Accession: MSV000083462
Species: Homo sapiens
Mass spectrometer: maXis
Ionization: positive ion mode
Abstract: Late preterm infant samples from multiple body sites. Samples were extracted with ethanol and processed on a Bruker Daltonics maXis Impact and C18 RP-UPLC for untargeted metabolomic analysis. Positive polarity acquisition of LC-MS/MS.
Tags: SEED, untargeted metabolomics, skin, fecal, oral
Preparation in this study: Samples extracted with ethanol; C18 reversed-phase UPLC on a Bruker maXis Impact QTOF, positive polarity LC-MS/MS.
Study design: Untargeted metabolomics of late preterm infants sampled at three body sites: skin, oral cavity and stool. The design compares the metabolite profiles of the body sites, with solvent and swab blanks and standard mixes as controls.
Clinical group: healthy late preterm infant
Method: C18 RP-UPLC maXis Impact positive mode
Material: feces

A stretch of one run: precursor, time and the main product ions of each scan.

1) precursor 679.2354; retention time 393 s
major (above 50% of base peak): 365.1272; 337.0961 | moderate (10-50%): 366.1292; 338.0996 | minor (below 10%): 367.1346; 677.3648; 184.0674

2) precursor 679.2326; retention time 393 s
major (above 50% of base peak): 337.0964; 365.1265 | moderate (10-50%): 338.0990; 366.1297 | minor (below 10%): 339.1040; 367.1305

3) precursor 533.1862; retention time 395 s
major (above 50% of base peak): 503.1235; 105.0303; 362.1183; 163.0716 | moderate (10-50%): 504.1267; 215.0174; 521.1334; 363.1216 | minor (below 10%): 164.0752; 399.1006; 106.0335; 197.0071; 505.1284; 359.0686; 178.9972; 341.0618; 522.1346; 301.1014

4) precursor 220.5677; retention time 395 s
major (above 50% of base peak): 215.0181; 105.0309; 197.0071 | moderate (10-50%): 178.9982; 150.9799; 168.9904; 160.9872; 95.0466; 77.0354 | minor (below 10%): 106.0345; 216.0211; 151.9825; 169.9929; 184.0027; 148.9854; 212.9819; 149.9857; 187.0016

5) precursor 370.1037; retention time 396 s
major (above 50% of base peak): 105.0304 | moderate (10-50%): 163.0720; 253.0096; 209.0210 | minor (below 10%): 191.0092; 106.0338; 164.0750; 150.9786; 212.9782; 230.9901; 95.0466; 148.9860; 357.0381; 234.9997; 168.9900; 254.0121; 77.0360; 367.1362

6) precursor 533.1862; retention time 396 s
major (above 50% of base peak): 105.0302; 503.1237; 362.1186; 163.0713 | moderate (10-50%): 504.1273; 215.0176; 521.1324; 399.0998 | minor (below 10%): 363.1205; 164.0744; 197.0073; 106.0333; 505.1308; 359.0703; 178.9965; 522.1362; 341.0593; 400.1039

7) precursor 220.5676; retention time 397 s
major (above 50% of base peak): 105.0312; 215.0171; 197.0079 | moderate (10-50%): 150.9803; 178.9977; 95.0455; 77.0360; 160.9875; 168.9904 | minor (below 10%): 216.0235; 212.9810; 106.0350; 132.9691; 209.0229; 56.9621; 151.9839; 198.0085

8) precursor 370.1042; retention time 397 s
major (above 50% of base peak): 105.0306 | moderate (10-50%): 163.0710; 253.0101; 209.0201 | minor (below 10%): 150.9796; 106.0328; 212.9787; 164.0751; 234.9974; 357.0318; 77.0370; 168.9918; 95.0828; 95.0456; 215.0193; 179.0001; 169.1176; 81.0632

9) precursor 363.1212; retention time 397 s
major (above 50% of base peak): 105.0305 | moderate (10-50%): 163.0710; 215.0173; 106.0331; 197.0084 | minor (below 10%): 164.0754; 178.9963; 160.9860; 198.0090

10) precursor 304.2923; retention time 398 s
major (above 50% of base peak): 212.2320; 91.0519; 304.2925 | moderate (10-50%): 213.2355 | minor (below 10%): 215.0178; 105.0304; 95.0456; 92.0539; 105.0681; 197.0068

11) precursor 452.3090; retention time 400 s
major (above 50% of base peak): 155.0669 | moderate (10-50%): 163.1288; 145.1185; 157.0819; 317.1870; 217.1011; 89.0563; 111.0416; 173.0764; 255.1538; 295.0659 | minor (below 10%): 101.0931; 149.0565; 105.0311; 107.0666; 261.1260; 156.0691; 318.1891

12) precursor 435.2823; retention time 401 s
major (above 50% of base peak): 155.0669 | moderate (10-50%): 163.1298; 157.0820; 111.0413; 89.0568; 173.0766; 145.1192; 217.1045 | minor (below 10%): 156.0711; 105.0299; 163.0706; 317.1852; 101.0932; 127.0725; 261.1295; 255.1553; 107.0695; 197.0079

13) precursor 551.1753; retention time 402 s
major (above 50% of base peak): 149.0559 | moderate (10-50%): 150.0589 | minor (below 10%): 105.0299; 193.0813

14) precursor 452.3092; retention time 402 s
major (above 50% of base peak): 155.0666 | moderate (10-50%): 105.0308; 163.1289; 145.1184; 317.1874; 173.0770; 295.0642; 149.0560; 89.0574; 157.0808; 331.1426; 111.0416; 156.0684 | minor (below 10%): 217.1018; 311.0375; 163.0704; 101.0937; 107.0679

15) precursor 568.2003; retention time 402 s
major (above 50% of base peak): 149.0560 | moderate (10-50%): 105.0305 | minor (below 10%): 193.0812; 150.0591; 233.0727; 295.0651; 381.0835

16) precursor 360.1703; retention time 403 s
major (above 50% of base peak): 163.0713; 105.0302 | moderate (10-50%): 215.0170 | minor (below 10%): 164.0746; 197.0072; 106.0337; 178.9974

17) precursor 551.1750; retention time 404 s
major (above 50% of base peak): 149.0560 | moderate (10-50%): 163.0718; 105.0301; 333.0851 | minor (below 10%): 150.0593; 193.0805; 362.1154; 334.0901; 164.0742

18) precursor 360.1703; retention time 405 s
major (above 50% of base peak): 105.0303; 163.0712 | moderate (10-50%): 215.0175 | minor (below 10%): 164.0746; 197.0072; 106.0335; 178.9971; 160.9875

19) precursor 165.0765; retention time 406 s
major (above 50% of base peak): 105.0320 | moderate (10-50%): 95.0459; 77.0356; 106.0348 | minor (below 10%): 96.0487; 78.0395

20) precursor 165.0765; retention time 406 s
major (above 50% of base peak): 105.0320 | moderate (10-50%): 95.0458; 77.0357; 106.0348 | minor (below 10%): 96.0491; 78.0389

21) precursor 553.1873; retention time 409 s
major (above 50% of base peak): 553.1882 | moderate (10-50%): 333.0849; 163.0710; 105.0303; 149.0551; 431.1536 | minor (below 10%): 362.1180; 432.1553; 334.0916; 164.0744; 414.0644; 334.0074; 106.0349; 415.0680; 293.2078; 399.0952; 233.0730; 521.1262

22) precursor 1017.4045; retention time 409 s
major (above 50% of base peak): 675.2665 | moderate (10-50%): 676.2697; 677.2682 | minor (below 10%): 693.2746; 553.2330; 678.2697; 497.0643

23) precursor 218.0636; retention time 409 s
major (above 50% of base peak): 105.0308; 215.0172 | moderate (10-50%): 150.9804; 197.0062; 168.9910; 178.9968; 95.0461 | minor (below 10%): 160.9880; 77.0346; 212.9802; 216.0230; 209.0197; 166.9936; 106.0332; 167.9933; 148.9849; 151.9813; 182.9697

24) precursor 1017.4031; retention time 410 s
major (above 50% of base peak): 675.2661 | moderate (10-50%): 676.2693; 677.2685 | minor (below 10%): 693.2740; 553.2356; 497.0612; 678.2725; 694.2800

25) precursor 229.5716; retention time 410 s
major (above 50% of base peak): 215.0171; 105.0306; 197.0072 | moderate (10-50%): 178.9967; 160.9865 | minor (below 10%): 95.0456; 77.0363; 216.0229; 116.9969; 106.0330; 198.0125; 163.0710; 56.9624; 183.9981

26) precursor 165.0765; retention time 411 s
major (above 50% of base peak): 105.0322 | moderate (10-50%): 95.0459; 77.0356; 106.0353 | minor (below 10%): 96.0493; 78.0393

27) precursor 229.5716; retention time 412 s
major (above 50% of base peak): 215.0170; 105.0306; 197.0066 | moderate (10-50%): 178.9960; 95.0454; 160.9873 | minor (below 10%): 216.0202; 106.0322; 77.0377; 198.0081

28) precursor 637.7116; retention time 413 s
major (above 50% of base peak): 133.0843 | moderate (10-50%): 89.0577; 177.1103; 247.2034; 291.2290; 144.0753; 121.0634; 451.2234; 337.1995; 407.1980; 166.0884; 165.0887; 188.1014; 495.2499; 147.0788; 355.2139; 363.1706; 102.0655

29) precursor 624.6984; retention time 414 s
major (above 50% of base peak): 622.0187 | moderate (10-50%): 623.0218; 624.6906 | minor (below 10%): 539.9965; 622.6851; 133.0838; 477.9826; 558.0065; 177.1102; 89.0581; 475.9832

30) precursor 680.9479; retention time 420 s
major (above 50% of base peak): 365.1469; 133.0900 | moderate (10-50%): 337.1139; 247.2141; 177.1173; 89.0617; 291.2409; 144.0816; 366.1496; 121.0682; 407.2141; 166.0960; 451.2436; 165.0958; 147.0849; 188.1084; 221.1460; 495.2689

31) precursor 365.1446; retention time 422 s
major (above 50% of base peak): 365.1450 | moderate (10-50%): 105.0351 | minor (below 10%): 243.1047; 163.0800; 215.0295; 197.0133; 149.0278

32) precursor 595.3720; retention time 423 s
major (above 50% of base peak): 595.3707 | moderate (10-50%): 592.3610 | minor (below 10%): 592.8624; 133.0892; 89.0615; 247.2119; 593.3644; 121.0679; 177.1176; 291.2398; 166.0956; 144.0808; 407.2113; 451.2401; 147.0839; 149.0998; 165.0936; 495.2666

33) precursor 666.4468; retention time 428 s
major (above 50% of base peak): 184.0783 | moderate (10-50%): 663.4785; 133.0889; 666.4419 | minor (below 10%): 664.4819; 185.0802; 261.2293; 177.1164; 89.0608; 305.2549; 144.0825; 121.0675; 662.9110; 166.0951

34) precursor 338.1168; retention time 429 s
major (above 50% of base peak): 338.1155 | moderate (10-50%): 215.0270; 105.0340; 149.0646

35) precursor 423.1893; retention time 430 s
major (above 50% of base peak): 423.1891 | moderate (10-50%): 301.1492; 420.2909 | minor (below 10%): 421.2943; 357.2439; 339.2311; 302.1534; 371.2191; 105.0345; 375.2508; 321.2165; 163.0782; 162.9847; 163.0562; 180.9946; 340.2365; 421.2242; 149.1410

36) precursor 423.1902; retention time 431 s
major (above 50% of base peak): 423.1897 | moderate (10-50%): 301.1514; 420.2924 | minor (below 10%): 421.2946; 339.2307; 302.1537; 357.2413; 375.2487; 105.0363; 371.2240; 163.0800; 163.0576; 243.1087; 353.2128; 180.9928; 421.2450; 321.2127; 294.1531

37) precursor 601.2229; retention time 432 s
major (above 50% of base peak): 601.2229 | moderate (10-50%): 381.1074; 233.0866; 479.1826 | minor (below 10%): 382.1103; 480.1868; 234.0910; 283.2742; 599.3749; 163.0809; 261.1190; 149.0647; 133.0905; 105.0365; 265.2614; 365.1489; 421.1408; 383.1132

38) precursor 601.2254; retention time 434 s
major (above 50% of base peak): 601.2254 | moderate (10-50%): 381.1085; 233.0875; 479.1846 | minor (below 10%): 382.1118; 480.1865; 234.0920; 261.1186; 133.0916; 163.0817; 599.3762; 365.1464; 149.0661; 105.0368; 409.1437; 89.0617; 421.1406; 383.1124

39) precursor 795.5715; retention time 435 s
major (above 50% of base peak): 795.5712 | minor (below 10%): 793.5093; 792.4948; 133.0905; 792.9963; 794.0073; 177.1185; 792.4376

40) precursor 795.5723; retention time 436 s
major (above 50% of base peak): 795.5722 | minor (below 10%): 793.5016; 133.0900; 792.9970; 792.4786; 792.6168; 89.0636; 184.0819; 793.5584

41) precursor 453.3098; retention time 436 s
major (above 50% of base peak): 453.3107 | moderate (10-50%): 450.3030; 450.8037; 451.3067; 223.0702; 149.0674 | minor (below 10%): 251.0659; 251.0899; 89.0607; 133.0921; 177.1180; 161.0720; 207.0630; 249.1251; 428.2825; 296.2091; 131.0892

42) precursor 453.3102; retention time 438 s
major (above 50% of base peak): 453.3081; 450.2982 | moderate (10-50%): 450.8052; 223.0677; 205.0568; 151.0797; 251.0655; 277.1044; 149.0654; 89.0626; 451.2984; 163.0336 | minor (below 10%): 269.0748; 253.0831; 105.0369; 177.0596; 133.0961; 161.0690

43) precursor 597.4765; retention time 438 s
major (above 50% of base peak): 133.0906; 595.3988; 89.0617; 381.1075; 233.0869 | moderate (10-50%): 177.1183; 163.0815; 149.0649; 479.1875; 105.0362; 85.1035; 221.1501; 261.2314; 382.1157; 305.2594; 407.0722; 165.0963 | minor (below 10%): 87.0457

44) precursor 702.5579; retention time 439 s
major (above 50% of base peak): 133.0905; 177.1182; 702.5574 | moderate (10-50%): 89.0620; 365.1464; 685.5317; 221.1468; 85.1034; 315.3029; 183.2172; 503.3215; 686.5331 | minor (below 10%): 407.0724; 699.4418; 271.2742; 127.1517; 134.0942; 99.1196

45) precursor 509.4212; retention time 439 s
major (above 50% of base peak): 507.3463 | moderate (10-50%): 133.0912; 89.0626; 177.1172 | minor (below 10%): 85.1043; 215.0305; 105.0363; 135.0879; 283.1843; 391.0982; 149.0666; 289.1726; 333.2094; 87.0492; 184.0796; 127.1527

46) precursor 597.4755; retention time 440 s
major (above 50% of base peak): 133.0903; 89.0626 | moderate (10-50%): 595.4012; 177.1180; 381.1080; 85.1042; 233.0861; 407.0755; 149.0624; 113.1351 | minor (below 10%): 117.0956; 131.0779; 479.1816; 121.0682; 71.0885; 594.3648; 134.0950; 595.2579

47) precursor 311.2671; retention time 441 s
major (above 50% of base peak): 149.0648; 105.0358 | moderate (10-50%): 311.2659 | minor (below 10%): 83.0885

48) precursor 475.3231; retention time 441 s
major (above 50% of base peak): 473.3606 | moderate (10-50%): 475.3221 | minor (below 10%): 472.8163; 472.3138; 89.0621

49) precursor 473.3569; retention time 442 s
major (above 50% of base peak): 473.3600 | minor (below 10%): 133.0904; 89.0611; 177.1181; 333.1974; 144.0811; 251.0903; 450.3032; 277.1065; 163.0819; 105.0377; 271.1395; 377.2213; 303.1185; 125.1040; 205.0591

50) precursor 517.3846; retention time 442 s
major (above 50% of base peak): 517.3867 | minor (below 10%): 133.0896; 515.2646; 515.3526; 514.3282; 514.8395; 227.1337; 449.1845; 201.1564; 459.1891

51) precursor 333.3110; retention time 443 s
major (above 50% of base peak): 149.0645 | moderate (10-50%): 105.0367 | minor (below 10%): 150.0666; 197.0165; 71.0873; 89.0661; 331.2232; 215.0264

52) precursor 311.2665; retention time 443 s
major (above 50% of base peak): 149.0646 | moderate (10-50%): 105.0364; 311.2664 | minor (below 10%): 109.1065; 95.0860; 149.0385; 231.1025; 81.0732; 95.0539

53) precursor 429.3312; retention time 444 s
major (above 50% of base peak): 429.3327 | minor (below 10%): 277.1070; 85.0310; 426.3760; 406.7718; 105.0380; 165.0971; 274.1891; 149.0636; 251.0895; 427.3702; 407.0724; 89.0627; 406.2690; 371.1989; 233.0789; 427.3166; 365.1606

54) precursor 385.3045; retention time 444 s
major (above 50% of base peak): 385.3043 | minor (below 10%): 251.0881; 362.2423; 207.0610; 277.0992; 293.1558; 233.0817; 362.7431; 149.0634; 365.1632; 181.0503

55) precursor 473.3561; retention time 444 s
major (above 50% of base peak): 473.3596 | minor (below 10%): 133.0901; 285.0748; 219.0144; 471.3509; 89.0629; 117.0927; 318.2180; 149.0642; 165.0699

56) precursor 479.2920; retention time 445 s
major (above 50% of base peak): 219.0128 | moderate (10-50%): 137.0044; 191.0167 | minor (below 10%): 220.0170; 237.0239; 293.0881; 201.0015; 349.1519; 275.0777; 193.0690; 147.0260; 477.3326; 89.0618; 133.0905; 163.0209; 109.0083; 175.0201; 155.0151

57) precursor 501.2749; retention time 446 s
major (above 50% of base peak): 501.2744 | moderate (10-50%): 445.2107; 215.0515; 371.1348 | minor (below 10%): 427.1983; 399.2029; 446.2137; 401.2209; 345.1543; 343.1386; 389.1476; 158.9868; 327.1429; 233.0647; 428.2040; 499.2999; 315.0689; 402.2169

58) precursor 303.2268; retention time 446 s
major (above 50% of base peak): 89.0257 | moderate (10-50%): 71.0143; 145.0911 | minor (below 10%): 99.0106; 155.0745

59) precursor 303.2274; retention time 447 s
major (above 50% of base peak): 89.0255 | moderate (10-50%): 71.0147; 145.0915 | minor (below 10%): 99.0105; 149.0534; 117.0215; 131.0413; 146.0962

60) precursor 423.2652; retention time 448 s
major (above 50% of base peak): 180.9964 | moderate (10-50%): 153.0004; 162.9852; 199.0076; 134.9888 | minor (below 10%): 237.0611; 181.9997

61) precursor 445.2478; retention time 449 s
major (above 50% of base peak): 445.2477; 443.3489 | moderate (10-50%): 389.1833; 315.1082; 179.0744; 259.0436; 333.1192 | minor (below 10%): 390.1877; 343.1766; 371.1721; 177.0352; 287.1124; 316.1120; 277.0551; 345.1930; 231.0483; 159.0236; 334.1223

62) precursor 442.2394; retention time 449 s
major (above 50% of base peak): 389.1831; 315.1081; 179.0745; 259.0439 | moderate (10-50%): 333.1192; 180.9964; 343.1768; 287.1123; 177.0355; 371.1722; 217.9820; 162.9848 | minor (below 10%): 277.0548; 153.0003; 246.0141; 390.1866; 345.1928; 274.0468

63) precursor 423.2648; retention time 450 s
major (above 50% of base peak): 180.9963 | moderate (10-50%): 153.0003; 162.9850; 199.0075; 134.9888 | minor (below 10%): 181.9996; 237.0611

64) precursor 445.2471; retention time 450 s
major (above 50% of base peak): 443.3490; 445.2473 | moderate (10-50%): 389.1830; 315.1076; 179.0744; 259.0435; 333.1187 | minor (below 10%): 343.1762; 177.0349; 390.1865; 287.1119; 371.1713; 277.0549; 316.1117; 345.1925; 231.0472; 180.0776; 334.1212

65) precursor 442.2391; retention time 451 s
major (above 50% of base peak): 389.1827; 179.0744; 315.1077; 259.0435 | moderate (10-50%): 333.1185; 180.9960; 343.1768; 177.0349; 287.1129; 371.1722 | minor (below 10%): 153.0004; 162.9846; 390.1862; 277.0544; 217.9813; 159.0242; 345.1944; 316.1110

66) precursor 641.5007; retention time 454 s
major (above 50% of base peak): 325.2089; 337.1159 | moderate (10-50%): 133.0904; 326.2129; 89.0613; 338.1160; 177.1180 | minor (below 10%): 85.1028; 183.2150; 178.1220; 113.1360; 638.4058; 269.1383; 639.4182; 117.0954; 134.0928; 217.1123

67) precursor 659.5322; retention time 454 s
major (above 50% of base peak): 133.0902; 177.1185 | moderate (10-50%): 89.0617; 183.2173; 641.5007; 85.1036; 459.2942; 659.5322; 315.3006; 221.1448 | minor (below 10%): 271.2743; 227.2451; 642.5048; 127.1520; 113.1358; 117.0950; 355.2932; 134.0929

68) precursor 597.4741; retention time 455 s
major (above 50% of base peak): 595.2687 | moderate (10-50%): 375.1537; 133.0901; 89.0612; 473.2284 | minor (below 10%): 177.1176; 261.1171; 376.1531; 474.2407; 127.1512; 595.3711; 183.2165; 243.1083; 253.1133; 85.1009; 97.1052; 221.1466

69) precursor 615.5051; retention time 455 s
major (above 50% of base peak): 133.0905; 89.0617 | moderate (10-50%): 177.1184; 597.4750; 415.2680; 183.2166; 85.1028 | minor (below 10%): 221.1466; 598.4763; 315.2999; 134.0927; 271.2728; 371.2426; 178.1228; 325.2086; 113.1377; 117.0943; 175.1029

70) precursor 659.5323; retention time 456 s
major (above 50% of base peak): 133.0906; 177.1182; 89.0622 | moderate (10-50%): 641.5054; 459.2954; 183.2196; 221.1459; 117.0946; 271.2727; 291.2404 | minor (below 10%): 659.5285; 247.2136; 85.1022; 642.5027; 315.2984; 337.1162; 327.2139; 134.0919

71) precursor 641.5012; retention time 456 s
major (above 50% of base peak): 325.2097; 337.1152 | moderate (10-50%): 326.2138; 133.0909; 338.1184 | minor (below 10%): 89.0618; 638.3797; 177.1206; 337.0671; 575.4325; 639.3967; 339.1250; 149.1023; 592.3989; 459.2986; 638.8913; 183.2171

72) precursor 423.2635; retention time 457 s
major (above 50% of base peak): 180.9960 | moderate (10-50%): 153.0001; 162.9844; 199.0070 | minor (below 10%): 134.9895; 133.0896; 89.0612; 181.9975; 85.1021; 237.0602

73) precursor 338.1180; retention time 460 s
major (above 50% of base peak): 338.1190 | moderate (10-50%): 149.0673; 277.1062

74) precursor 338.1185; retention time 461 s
major (above 50% of base peak): 338.1187 | moderate (10-50%): 215.0315
